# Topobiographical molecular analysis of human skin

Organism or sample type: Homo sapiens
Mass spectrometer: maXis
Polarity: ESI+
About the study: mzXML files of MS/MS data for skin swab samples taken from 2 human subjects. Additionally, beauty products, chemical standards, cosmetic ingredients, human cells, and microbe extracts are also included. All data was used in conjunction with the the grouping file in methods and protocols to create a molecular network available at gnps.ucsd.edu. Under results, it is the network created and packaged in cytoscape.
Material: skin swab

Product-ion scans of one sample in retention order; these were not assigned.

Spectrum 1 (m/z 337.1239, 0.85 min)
strong (>30%): 214.024 237.118 295.161 299.133 313.137 335.141

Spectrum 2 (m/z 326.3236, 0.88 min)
strong (>30%): 285.279
medium (5-30%): 95.086 113.133 117.092 141.165 151.145 267.268 286.283 303.288 304.294
weak (<5%): 100.119 101.062 103.075 109.102 111.083 111.117 125.096 129.054 173.151 187.169 201.184 208.212 213.188 215.201 249.258 278.901 284.862 301.124

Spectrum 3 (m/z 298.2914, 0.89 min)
strong (>30%): 257.247 275.259
medium (5-30%): 101.060 103.075 110.976 117.091 123.115 135.120 153.129 171.134 179.195 201.183 205.183 222.222 239.236 240.233 258.247 259.248 265.085 276.262

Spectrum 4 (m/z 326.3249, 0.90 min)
strong (>30%): 285.279
medium (5-30%): 95.083 97.067 97.100 109.100 117.091 145.127 151.150 152.068 153.129 159.138 167.141 168.145 179.177 182.030 193.189 195.169 201.183 213.182 215.195 229.097 230.221 238.057 247.246 263.040 267.267 286.281 303.288

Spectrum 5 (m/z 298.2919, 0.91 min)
strong (>30%): 257.248
medium (5-30%): 95.083 103.075 109.098 111.112 116.063 117.095 133.027 165.166 171.139 177.088 179.182 183.099 187.169 189.161 201.185 213.185 219.208 237.219 239.232 258.250 275.255 276.272 279.073 289.268
weak (<5%): 135.117

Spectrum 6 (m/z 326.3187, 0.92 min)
strong (>30%): 285.279
medium (5-30%): 95.085 97.101 98.106 114.133 117.087 123.117 125.097 127.148 135.121 141.157 167.141 179.179 183.099 187.171 199.173 209.186 210.892 215.192 220.197 229.202 252.981 267.266 285.242 286.018 286.280 301.159 303.289

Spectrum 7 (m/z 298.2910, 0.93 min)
strong (>30%): 257.247 258.252
medium (5-30%): 103.076 115.074 123.117 124.121 128.055 137.134 139.145 165.155 169.052 187.171 191.160 195.172 226.065 239.086 239.237 240.239 255.229 261.112 273.183 275.259 276.257 289.274
weak (<5%): 109.104

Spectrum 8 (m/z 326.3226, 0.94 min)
strong (>30%): 285.278
medium (5-30%): 95.081 98.067 103.076 109.099 123.114 125.096 132.109 135.115 163.148 185.115 195.174 196.179 197.993 201.180 223.207 238.220 253.079 267.269 269.985 286.282 289.187 303.292
weak (<5%): 167.145 304.288

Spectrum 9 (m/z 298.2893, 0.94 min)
strong (>30%): 257.248
medium (5-30%): 91.052 95.085 96.092 123.117 127.112 131.108 145.125 151.153 167.103 180.986 215.201 237.910 239.235 258.250 259.250 275.259 276.257 293.279
weak (<5%): 240.241

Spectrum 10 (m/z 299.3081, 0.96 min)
strong (>30%): 257.247 258.250
medium (5-30%): 117.087 127.148 135.113 138.136 151.143 180.190 219.215 235.872 239.237 240.236 275.255
weak (<5%): 103.077 109.096 123.115 173.158 259.271 265.166 276.254 297.256

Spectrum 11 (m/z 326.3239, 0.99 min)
strong (>30%): 285.279
medium (5-30%): 95.085 109.102 137.128 167.138 267.267 286.283 303.288 304.293
weak (<5%): 102.946 125.131 129.097 135.117 139.145 155.178 159.133 163.148 165.164 167.178 187.165 209.196 213.048 229.219 233.219 241.048 249.257 257.051 287.021

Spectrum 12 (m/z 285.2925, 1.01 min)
strong (>30%): 97.100 101.060 103.075 107.085 117.089 139.113 153.127 163.149 167.143 173.155 177.164 215.201 247.240
medium (5-30%): 109.100 125.129 131.122 145.123 160.110 160.138 191.178 195.171 201.183 205.189 216.200 229.221 243.236 261.241 268.265

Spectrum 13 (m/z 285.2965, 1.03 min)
strong (>30%): 97.099 103.074 104.078 111.082 117.092 121.103 129.091 131.110 135.118 139.111 153.128 163.148 173.154 187.168 201.186 209.111 215.205 247.236 265.255
medium (5-30%): 109.080 115.076 123.117 125.095 126.139 159.134 205.197 243.230 283.154

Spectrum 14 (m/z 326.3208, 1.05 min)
strong (>30%): 285.279
medium (5-30%): 96.088 103.075 109.103 111.081 117.088 123.118 125.131 137.131 139.147 157.120 160.140 164.189 167.144 171.134 178.008 209.183 250.253 255.082 267.265 268.267 275.198 286.281 303.290
weak (<5%): 95.083 173.155 223.198 236.260

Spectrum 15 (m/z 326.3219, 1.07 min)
strong (>30%): 267.269 285.279 303.293
medium (5-30%): 95.085 103.077 109.100 111.115 123.120 135.076 139.145 143.004 151.155 157.118 183.217 228.956 249.257 250.262 258.011 266.216 268.278 281.911 286.282 287.277 304.291
weak (<5%): 265.246

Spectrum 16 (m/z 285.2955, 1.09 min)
strong (>30%): 97.061 103.074 111.119 117.092 118.094 125.132 135.115 143.106 143.144 145.118 149.135 153.124 157.158 159.140 163.147 167.146 171.143 173.153 173.993 177.123 181.152 215.198 229.218 243.074 243.234 247.223 248.243 265.258

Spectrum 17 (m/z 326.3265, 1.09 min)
strong (>30%): 285.278 303.288
medium (5-30%): 95.085 97.100 107.986 109.103 111.082 127.150 135.117 137.129 139.110 204.059 215.199 219.195 230.043 247.239 266.254 267.268 269.280 286.282 287.283 289.184 304.292 309.227

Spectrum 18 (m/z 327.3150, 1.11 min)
strong (>30%): 285.278 303.292
medium (5-30%): 109.101 123.119 129.090 163.153 201.184 207.210 250.256 267.265 268.271 286.284
weak (<5%): 95.087 111.116 131.111 135.120 139.112 144.960 149.130 151.150 159.063 167.145 199.066 219.198 223.136 297.129 304.296 325.199

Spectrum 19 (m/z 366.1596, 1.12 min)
strong (>30%): 131.081 134.937 135.085 153.134 183.097 195.131 267.270 285.282 305.237 325.310 337.153

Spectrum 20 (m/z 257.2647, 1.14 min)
strong (>30%): 87.045 97.069 97.101 101.060 103.074 117.089 121.102 122.897 129.094 132.114 135.116 136.118 137.128 139.113 140.111 144.955 149.136 153.124 159.137 163.074 163.148 173.151 181.158 187.169 201.182 219.203 238.229 240.028

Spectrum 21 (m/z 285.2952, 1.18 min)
strong (>30%): 103.074 108.090 109.102 110.104 111.076 113.129 117.091 125.095 129.087 139.112 140.115 142.135 145.121 146.123 155.118 159.139 167.145 173.152 177.162 181.151 187.167 191.171 193.045 209.192 217.080 243.232 247.243 268.260

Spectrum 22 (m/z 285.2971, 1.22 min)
strong (>30%): 97.063 97.099 103.074 107.086 111.117 117.090 121.099 123.115 125.097 129.093 131.104 135.117 139.111 149.132 153.124 159.137 163.146 171.139 173.154 187.169 191.179 201.181 205.178 219.197 229.219 243.233 247.241 265.256

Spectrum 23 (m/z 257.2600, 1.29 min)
strong (>30%): 97.102 101.062 103.076 105.036 111.080 117.091 118.094 121.100 124.121 125.096 135.116 145.125 149.130 150.137 159.139 163.073 164.125 167.142 167.978 173.154 186.997 187.172 195.916 197.915 201.184 202.028 215.201 219.208

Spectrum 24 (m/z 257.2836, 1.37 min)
strong (>30%): 93.068 95.083 97.063 103.075 109.099 111.116 117.091 121.102 123.114 129.090 136.120 139.110 145.125 147.137 163.150 167.145 173.151 175.155 177.165 181.151 187.170 193.186 201.043 205.178 214.924 219.211 229.055 237.221

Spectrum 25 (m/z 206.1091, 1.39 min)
strong (>30%): 188.070
medium (5-30%): 75.963 92.058 115.051 117.059 118.065 128.058 130.065 131.068 134.061 142.066 144.080 145.945 146.061 151.077 159.093 189.071
weak (<5%): 190.081

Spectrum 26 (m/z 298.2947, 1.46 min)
strong (>30%): 257.247
medium (5-30%): 95.085 103.075 109.101 115.074 125.127 131.112 137.136 139.114 151.150 187.171 195.176 221.224 239.237 240.236 256.277 258.252 262.924 275.227 275.258
weak (<5%): 276.259

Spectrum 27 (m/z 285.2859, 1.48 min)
strong (>30%): 78.028 97.065 101.058 103.075 106.039 107.086 117.090 121.103 125.095 131.103 135.103 135.111 139.112 145.125 155.032 155.144 163.147 167.143 177.165 189.134 200.947 201.179 215.201 229.216 243.233 263.001 265.252 283.153

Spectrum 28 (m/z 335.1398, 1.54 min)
strong (>30%): 105.028 137.068 149.058 150.058 151.096 156.909 211.238 297.187 312.157 333.195

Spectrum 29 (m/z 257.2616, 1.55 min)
strong (>30%): 93.068 101.061 103.076 109.102 117.093 125.097 129.091 131.108 137.132 139.108 149.134 153.130 173.151 181.159 187.171 213.179 213.922 215.202 219.207
medium (5-30%): 95.086 97.100 100.926 127.107 163.149 183.175 195.912 210.156 215.919

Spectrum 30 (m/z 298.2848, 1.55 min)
strong (>30%): 257.247
medium (5-30%): 93.064 95.086 97.067 109.100 116.081 117.087 129.074 137.131 151.146 159.138 180.032 195.178 200.984 216.208 237.101 239.235 240.242 244.966 258.251 275.255 276.261 280.304 281.253
weak (<5%): 103.075

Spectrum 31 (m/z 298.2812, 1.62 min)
strong (>30%): 239.237 257.246 258.251
medium (5-30%): 97.081 103.075 109.101 113.101 117.093 123.116 139.112 141.122 153.128 177.167 181.152 183.905 196.218 221.225 228.911 229.236 236.899 240.239 258.129 259.260 275.258
weak (<5%): 110.104 125.091 151.145 237.218

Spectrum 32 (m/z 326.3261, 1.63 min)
strong (>30%): 285.279
medium (5-30%): 95.086 97.099 109.101 143.108 151.150 209.192 249.257 267.267 286.282 287.285 303.288 304.293
weak (<5%): 111.076 111.117 125.094 140.111 165.168 167.139 171.097 187.168 191.179 207.210 215.201 251.894 263.908 269.285 311.290

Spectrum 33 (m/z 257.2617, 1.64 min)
strong (>30%): 95.087 97.099 103.074 107.094 109.101 111.085 111.122 117.092 121.100 123.114 125.091 135.117 139.114 153.132 159.135 163.154 186.008 187.166 195.909 206.201 209.194 213.921 215.197 217.209 219.071 219.208 237.224 241.218

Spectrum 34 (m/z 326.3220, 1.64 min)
strong (>30%): 285.278
medium (5-30%): 95.085 99.083 109.099 123.116 128.152 141.160 145.122 171.139 201.189 267.271 286.284 303.288 304.297
weak (<5%): 105.032 110.104 111.114 135.120 149.128 154.092 163.153 164.920 173.155 187.165 215.198 243.222 247.214 249.256

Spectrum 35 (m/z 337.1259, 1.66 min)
strong (>30%): 109.111 133.087 170.154 181.086 193.078 221.017 233.961 239.246 335.122

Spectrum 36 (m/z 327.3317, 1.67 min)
strong (>30%): 285.277
medium (5-30%): 103.072 109.102 267.269 268.274 286.283 287.287 303.285 304.289
weak (<5%): 91.056 107.083 109.065 113.095 113.131 123.116 125.100 125.133 126.098 151.148 155.131 178.169 205.191 229.220 249.256 265.130 288.086 305.289 317.196

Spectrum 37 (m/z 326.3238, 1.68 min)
strong (>30%): 285.279
medium (5-30%): 123.116 267.267 268.272 286.281 303.288
weak (<5%): 95.085 97.106 103.077 108.092 109.101 115.076 117.089 121.101 124.119 127.143 153.166 173.155 177.163 201.185 205.205 220.879 223.206 247.242 261.240 287.288 304.296 317.305

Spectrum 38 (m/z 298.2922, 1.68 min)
strong (>30%): 257.247
medium (5-30%): 95.084 173.153 239.237 240.241 258.250 275.254 276.258
weak (<5%): 97.095 101.058 103.075 109.104 119.088 123.120 135.121 138.983 139.115 151.040 153.131 160.138 174.153 179.179 229.016 254.019 254.910 257.016 266.913 275.198

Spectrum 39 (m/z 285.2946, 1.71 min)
strong (>30%): 97.101 101.056 101.095 103.075 104.076 109.099 110.102 111.080 111.116 115.077 117.089 121.100 135.116 137.135 139.109 145.123 149.133 159.138 171.138 177.162 181.162 195.178 201.183 205.197 215.199 224.102 247.244 265.256

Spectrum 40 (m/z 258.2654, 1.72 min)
strong (>30%): 91.054 103.074 105.036 109.101 117.092 122.057 132.109 139.113 144.145 149.132 153.178 164.148 167.145 174.156 183.126 187.169 195.169 201.187 215.060 215.204 218.977 219.210 219.943 221.035 223.210 237.222 239.049
medium (5-30%): 135.114

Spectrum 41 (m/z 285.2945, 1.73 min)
strong (>30%): 93.070 95.085 97.065 97.101 99.075 109.102 112.084 125.098 131.105 135.120 137.133 145.118 149.132 153.134 167.140 173.151 187.167 201.186 205.191 229.216 243.236 244.229 265.253 269.251
medium (5-30%): 177.158 181.117 191.163 207.032

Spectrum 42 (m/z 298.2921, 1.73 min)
strong (>30%): 257.247 258.252
medium (5-30%): 95.085 97.102 97.968 109.101 111.115 113.122 123.114 135.115 137.132 139.035 187.162 195.175 207.078 222.231 230.903 239.237 240.894 242.031 265.895 275.257 276.260 296.348
weak (<5%): 240.241

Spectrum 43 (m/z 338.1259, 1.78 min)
strong (>30%): 113.021 180.996 182.078 239.237 257.243 283.967 296.026 296.995 305.202 319.669 336.266

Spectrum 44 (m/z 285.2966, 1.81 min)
strong (>30%): 103.075 109.102 111.117 117.090 121.100 125.096 135.121 139.114 149.131 151.145 153.128 163.147 167.141 173.152 187.171 195.171 201.184 215.202 229.216 247.241 261.235 265.254
medium (5-30%): 97.100 137.132 146.128 159.078 213.191 261.122

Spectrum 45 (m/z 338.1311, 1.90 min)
strong (>30%): 159.073 239.246 295.189 299.292 313.141 336.128

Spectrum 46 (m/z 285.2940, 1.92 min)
strong (>30%): 97.065 103.077 107.085 111.077 117.091 121.097 123.113 131.108 135.115 149.134 154.127 163.147 165.087 171.097 173.150 191.168 201.185 202.203 209.080 209.193 223.234 225.115 226.215 233.035 243.225 248.243 252.046 263.072

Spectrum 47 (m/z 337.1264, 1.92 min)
strong (>30%): 148.008 173.059 212.017 255.091 269.010 305.095 335.117 335.144 335.173 335.229

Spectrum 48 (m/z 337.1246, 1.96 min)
strong (>30%): 111.116 141.110 221.071 235.952 293.889 335.162

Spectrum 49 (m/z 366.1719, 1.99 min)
strong (>30%): 151.094 171.103 217.098 225.077 228.063 243.102 244.101 269.117 272.001 280.114 327.134

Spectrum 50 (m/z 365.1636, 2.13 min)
strong (>30%): 151.030 167.068 171.094 172.058 181.039 183.059 204.079 269.045 321.185

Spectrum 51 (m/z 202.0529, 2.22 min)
strong (>30%): 123.076 125.091 131.061 145.924 147.076 175.033
medium (5-30%): 137.054 140.104 143.064 144.059 151.073 160.952 171.098
